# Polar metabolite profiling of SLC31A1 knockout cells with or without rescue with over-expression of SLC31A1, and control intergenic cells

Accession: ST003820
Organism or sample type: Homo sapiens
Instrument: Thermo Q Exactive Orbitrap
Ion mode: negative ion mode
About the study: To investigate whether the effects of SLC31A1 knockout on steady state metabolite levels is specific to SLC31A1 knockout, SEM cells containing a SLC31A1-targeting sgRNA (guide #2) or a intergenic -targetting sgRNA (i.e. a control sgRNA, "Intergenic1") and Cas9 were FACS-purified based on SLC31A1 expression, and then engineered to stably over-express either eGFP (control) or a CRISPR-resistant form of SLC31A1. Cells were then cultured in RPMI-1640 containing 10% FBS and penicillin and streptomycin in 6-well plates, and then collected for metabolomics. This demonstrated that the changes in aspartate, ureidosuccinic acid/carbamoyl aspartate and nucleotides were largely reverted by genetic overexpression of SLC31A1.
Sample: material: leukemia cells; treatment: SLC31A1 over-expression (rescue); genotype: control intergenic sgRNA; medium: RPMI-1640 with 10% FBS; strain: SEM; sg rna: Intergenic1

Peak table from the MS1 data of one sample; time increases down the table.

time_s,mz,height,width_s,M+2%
9,160.892,2.4e6,6,-
9,139.007,2.3e6,20,-
9,114.020,2.2e6,6,-
9,314.858,2.1e6,3,-
9,245.971,2.1e6,3,-
9,75.009,2.0e6,7,-
9,194.906,1.9e6,10,-
9,93.035,1.9e6,36,-
9,311.856,1.8e6,3,-
9,161.894,1.8e6,6,-
9,240.871,1.7e6,5,-
9,283.264,1.7e6,9,-
9,117.019,1.6e6,16,-
9,158.893,1.6e6,6,-
9,128.035,1.5e6,6,-
9,103.004,1.5e6,6,-
9,164.895,1.5e6,6,-
9,100.986,1.4e6,10,-
9,129.019,1.4e6,6,-
9,137.024,1.3e6,7,-
9,112.999,1.3e6,12,-
9,234.872,1.3e6,5,-
9,193.007,1.2e6,4,-
9,130.931,1.1e6,9,-
9,107.036,1.1e6,6,-
9,172.958,1.1e6,4,-
9,238.870,1.1e6,3,-
9,165.041,1.0e6,25,-
9,237.871,1.0e6,5,-
9,106.996,1.0e6,6,-
9,123.009,9.9e5,9,-
9,249.970,8.9e5,5,-
9,123.999,8.0e5,6,-
9,139.999,7.9e5,6,-
9,105.019,7.8e5,12,-
9,136.999,7.5e5,4,-
9,88.004,7.5e5,9,-
9,87.009,7.3e5,103,-
9,138.971,7.2e5,4,-
9,136.991,7.0e5,4,-
9,161.035,6.8e5,4,-
9,133.014,6.6e5,4,-
9,111.009,6.5e5,6,-
9,236.870,6.2e5,5,-
9,239.871,6.0e5,3,-
9,101.024,5.3e5,23,-
9,134.047,5.3e5,6,-
9,166.975,5.2e5,7,-
9,71.014,5.1e5,9,-
9,181.025,4.9e5,6,-
11,121.029,4.8e6,38,-
11,166.014,4.4e6,25,-
11,339.904,4.0e6,4,-
11,277.943,2.1e6,6,-
11,112.937,9.1e5,7,-
11,309.915,7.5e5,4,-
11,200.997,5.2e5,52,-
11,132.929,4.8e5,10,-
12,115.076,3.2e6,57,-
12,171.139,1.4e6,60,-
12,91.022,1.3e6,41,-
12,105.936,5.6e5,36,-
14,111.020,2.2e6,6,-
14,101.061,1.7e6,36,-
14,129.092,1.4e6,48,-
15,146.025,1.1e6,67,-
15,235.170,8.7e5,21,-
15,73.029,4.9e5,59,-
17,143.108,3.3e6,20,-
17,297.047,5.0e5,26,-
18,125.900,8.6e5,10,-
18,212.834,6.0e5,49,-
19,239.131,1.5e6,3,-
21,175.076,1.3e6,94,-
21,214.832,8.0e5,29,-
21,477.273,6.4e5,82,-
21,271.118,5.1e5,7,-
22,237.134,1.0e6,17,-
22,89.024,6.8e5,97,-
24,239.130,1.7e6,10,-
24,199.097,1.0e6,91,-
24,186.077,7.1e5,96,-
24,173.045,7.0e5,91,-
24,259.106,5.2e5,83,-
24,157.087,5.0e5,94,-
24,172.061,5.0e5,88,-
25,111.020,4.3e6,12,-
25,172.992,5.7e5,82,-
25,127.897,4.9e5,64,-
27,155.091,2.1e6,116,-
27,185.082,1.2e6,100,-
28,170.082,2.0e6,116,-
28,316.140,1.5e6,95,-
28,125.900,8.9e5,23,-
28,244.119,8.5e5,102,-
28,255.135,5.8e5,89,-
30,111.020,4.8e6,7,-
30,152.072,4.2e6,120,-
30,129.056,8.5e5,102,-
30,96.977,5.5e5,100,-
30,391.118,5.1e5,89,-
34,377.142,2.1e6,88,-
34,239.130,1.7e6,6,-
34,226.108,2.6e6,99,-
34,476.240,5.3e5,84,-
34,420.170,5.1e5,85,-
35,123.902,2.7e6,39,-
35,139.007,1.2e6,15,-
35,95.980,8.4e5,92,-
37,168.050,2.7e6,116,-
37,188.093,2.3e6,96,-
37,159.066,9.7e5,94,-
37,115.040,8.3e5,92,-
37,311.161,6.4e5,86,-
38,239.130,1.6e6,8,-
38,304.166,1.3e6,96,-
38,408.170,6.3e5,91,-
41,215.056,5.8e5,85,-
41,187.061,5.8e5,93,-
43,239.131,1.3e6,6,-
46,117.056,2.5e6,115,-
46,448.212,1.3e6,85,-
46,143.035,1.2e6,94,-
46,503.207,6.5e5,91,-
46,167.054,4.8e5,25,-
50,119.035,1.4e6,99,-
50,125.900,8.0e5,6,-
50,215.092,7.6e5,91,-
50,143.071,6.7e5,94,-
50,229.071,5.0e5,56,-
51,189.077,5.6e5,85,-
53,239.131,1.3e6,4,-
54,111.020,5.0e6,10,-
54,239.130,1.6e6,5,-
56,125.900,7.5e5,23,-
59,139.007,1.1e6,14,-
60,243.087,6.6e5,93,-
60,111.020,5.3e6,6,-
60,239.130,1.8e6,11,-
60,309.182,4.8e5,85,-
62,140.072,3.5e6,94,-
62,296.114,8.4e5,88,-
62,282.098,5.9e5,80,-
63,161.045,4.9e5,88,-
65,156.066,2.1e6,115,-
65,184.061,1.2e6,89,-
71,310.129,1.3e6,90,-
71,139.007,1.2e6,10,-
79,106.041,1.2e6,48,-
79,132.057,1.0e6,6,-
79,163.062,5.6e5,6,-
84,76.970,1.2e6,119,-
84,125.900,5.8e5,13,-
87,206.046,1.1e6,89,-
87,411.090,6.1e5,51,-
89,242.103,1.4e6,89,-
89,139.007,1.0e6,18,-
89,147.030,7.4e5,86,-
89,117.036,7.3e5,84,-
90,192.103,1.1e6,96,-
90,244.134,5.2e5,33,-
92,91.040,1.2e6,113,-
94,102.056,4.8e6,99,-
94,329.288,2.0e6,15,-
97,223.109,3.3e6,95,-
97,331.267,1.6e6,16,-
97,201.077,1.2e6,96,-
97,178.992,7.1e5,94,-
97,132.868,7.1e5,13,-
97,268.119,7.0e5,87,-
97,275.168,6.4e5,11,-
97,233.103,6.3e5,94,-
97,330.292,6.2e5,10,-
97,300.145,6.0e5,91,-
97,181.062,5.9e5,88,-
97,274.108,5.2e5,23,-
97,239.134,5.0e5,8,-
98,417.180,6.2e5,9,-
98,261.113,1.7e6,108,-
98,619.335,1.0e6,6,-
98,760.513,8.4e5,11,-
98,252.135,7.3e5,19,-
98,267.144,7.0e5,9,-
98,812.544,6.5e5,16,-
98,312.145,6.2e5,89,-
98,207.114,6.1e5,89,-
98,774.543,6.1e5,11,-
98,314.161,6.0e5,16,-
98,911.564,5.8e5,10,-
98,235.109,5.7e5,63,-
98,348.182,5.6e5,90,-
98,867.512,5.0e5,6,-
100,237.115,2.7e6,8,-
100,834.529,1.7e6,14,-
100,883.534,1.7e6,11,-
100,748.527,1.5e6,13,-
100,747.518,1.4e6,11,-
100,409.213,1.4e6,11,-
100,266.151,1.4e6,13,-
100,836.543,1.2e6,16,-
